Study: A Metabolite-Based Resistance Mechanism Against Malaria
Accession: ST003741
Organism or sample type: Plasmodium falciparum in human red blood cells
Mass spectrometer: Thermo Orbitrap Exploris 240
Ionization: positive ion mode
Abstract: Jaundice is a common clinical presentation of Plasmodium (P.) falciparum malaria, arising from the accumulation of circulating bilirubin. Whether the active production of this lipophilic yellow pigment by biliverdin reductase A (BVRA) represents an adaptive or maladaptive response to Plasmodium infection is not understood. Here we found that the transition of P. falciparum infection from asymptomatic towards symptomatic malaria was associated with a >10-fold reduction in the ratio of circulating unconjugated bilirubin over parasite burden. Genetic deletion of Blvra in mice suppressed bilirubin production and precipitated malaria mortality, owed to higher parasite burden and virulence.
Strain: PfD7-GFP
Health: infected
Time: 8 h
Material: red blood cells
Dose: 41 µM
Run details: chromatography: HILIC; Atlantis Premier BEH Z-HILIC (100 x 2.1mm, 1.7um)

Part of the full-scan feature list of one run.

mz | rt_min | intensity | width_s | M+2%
723.287 | 14.76 | 2.0e5 | 17 | -
885.632 | 14.76 | 1.5e5 | 7 | -
892.467 | 14.76 | 1.0e5 | 6 | -
837.272 | 14.76 | 7.5e4 | 6 | -
800.102 | 14.78 | 2.1e5 | 6 | -
756.550 | 14.78 | 2.0e5 | 19 | -
805.793 | 14.78 | 1.7e5 | 12 | -
838.386 | 14.78 | 1.7e5 | 10 | -
795.684 | 14.78 | 1.7e5 | 8 | -
888.762 | 14.78 | 1.6e5 | 10 | -
847.107 | 14.78 | 1.5e5 | 16 | -
756.398 | 14.78 | 1.2e5 | 10 | -
896.937 | 14.78 | 1.1e5 | 11 | -
449.076 | 14.78 | 8.8e4 | 5 | -
427.094 | 14.79 | 5.1e5 | 7 | -
431.101 | 14.79 | 3.3e5 | 6 | -
891.645 | 14.79 | 2.4e5 | 24 | -
798.421 | 14.79 | 1.9e5 | 16 | -
894.466 | 14.79 | 1.6e5 | 6 | -
894.053 | 14.79 | 1.6e5 | 27 | -
798.630 | 14.79 | 1.1e5 | 20 | -
845.051 | 14.79 | 1.1e5 | 6 | -
813.004 | 14.79 | 7.2e4 | 7 | -
759.201 | 14.81 | 2.4e5 | 20 | -
838.442 | 14.81 | 1.6e5 | 7 | -
759.150 | 14.81 | 1.3e5 | 16 | -
888.880 | 14.81 | 1.1e5 | 13 | -
98.981 | 14.81 | 6.8e4 | 11 | -
842.443 | 14.82 | 3.8e5 | 6 | -
887.173 | 14.82 | 1.8e5 | 9 | -
802.420 | 14.82 | 1.6e5 | 8 | -
839.776 | 14.82 | 1.5e5 | 23 | -
800.418 | 14.82 | 1.4e5 | 9 | -
850.055 | 14.82 | 1.2e5 | 18 | -
758.350 | 14.82 | 1.2e5 | 13 | -
840.054 | 14.82 | 1.2e5 | 14 | -
793.154 | 14.82 | 1.1e5 | 7 | -
754.949 | 14.82 | 9.9e4 | 10 | -
757.601 | 14.84 | 3.9e5 | 6 | -
798.000 | 14.84 | 2.7e5 | 6 | -
840.721 | 14.84 | 2.3e5 | 20 | -
850.614 | 14.84 | 2.0e5 | 6 | -
798.367 | 14.84 | 1.8e5 | 31 | -
794.526 | 14.84 | 1.4e5 | 24 | -
839.831 | 14.84 | 1.4e5 | 15 | -
896.289 | 14.84 | 1.3e5 | 23 | -
846.552 | 14.84 | 1.1e5 | 10 | -
210.109 | 14.84 | 1.0e5 | 70 | -
849.272 | 14.84 | 9.0e4 | 9 | -
836.663 | 14.84 | 8.7e4 | 10 | -
562.303 | 14.84 | 8.4e4 | 11 | -
842.498 | 14.85 | 2.0e5 | 10 | -
890.116 | 14.85 | 1.8e5 | 37 | -
893.759 | 14.85 | 1.7e5 | 15 | -
894.348 | 14.85 | 1.4e5 | 26 | -
887.289 | 14.85 | 1.3e5 | 26 | -
896.349 | 14.85 | 1.2e5 | 7 | -
813.215 | 14.85 | 1.1e5 | 4 | -
800.364 | 14.85 | 1.1e5 | 10 | -
760.398 | 14.85 | 1.0e5 | 7 | -
849.049 | 14.85 | 9.9e4 | 10 | -
891.529 | 14.85 | 9.4e4 | 7 | -
838.608 | 14.87 | 1.2e5 | 13 | -
858.448 | 14.87 | 1.1e5 | 8 | -
758.251 | 14.87 | 1.0e5 | 7 | -
895.758 | 14.87 | 1.0e5 | 6 | -
759.050 | 14.87 | 6.9e4 | 7 | -
842.054 | 14.88 | 2.2e5 | 8 | -
723.430 | 14.88 | 2.0e5 | 6 | -
802.472 | 14.88 | 1.9e5 | 11 | -
846.608 | 14.88 | 1.7e5 | 11 | -
858.225 | 14.88 | 1.5e5 | 20 | -
858.060 | 14.88 | 1.5e5 | 8 | -
885.408 | 14.88 | 1.3e5 | 12 | -
892.761 | 14.88 | 9.5e4 | 17 | -
887.879 | 14.88 | 7.5e4 | 7 | -
892.819 | 14.90 | 1.6e5 | 17 | -
858.281 | 14.90 | 1.5e5 | 11 | -
795.579 | 14.90 | 1.5e5 | 12 | -
793.944 | 14.90 | 1.4e5 | 11 | -
688.501 | 14.90 | 1.1e5 | 5 | -
799.474 | 14.91 | 3.1e5 | 23 | -
794.156 | 14.91 | 1.8e5 | 9 | -
756.949 | 14.91 | 1.7e5 | 11 | -
889.468 | 14.91 | 1.4e5 | 21 | -
756.500 | 14.91 | 1.4e5 | 20 | -
896.048 | 14.91 | 8.2e4 | 6 | -
93.501 | 14.91 | 7.4e4 | 26 | -
125.986 | 14.93 | 3.8e5 | 203 | -
798.105 | 14.93 | 3.5e5 | 9 | -
758.300 | 14.93 | 2.0e5 | 6 | -
795.998 | 14.93 | 1.6e5 | 4 | -
805.688 | 14.93 | 1.6e5 | 8 | -
885.521 | 14.93 | 1.6e5 | 21 | -
798.579 | 14.93 | 1.1e5 | 15 | -
758.450 | 14.93 | 1.1e5 | 9 | -
838.496 | 14.93 | 1.1e5 | 9 | -
843.164 | 14.93 | 9.9e4 | 15 | -
892.408 | 14.93 | 8.6e4 | 8 | -
896.820 | 14.93 | 7.1e4 | 11 | -
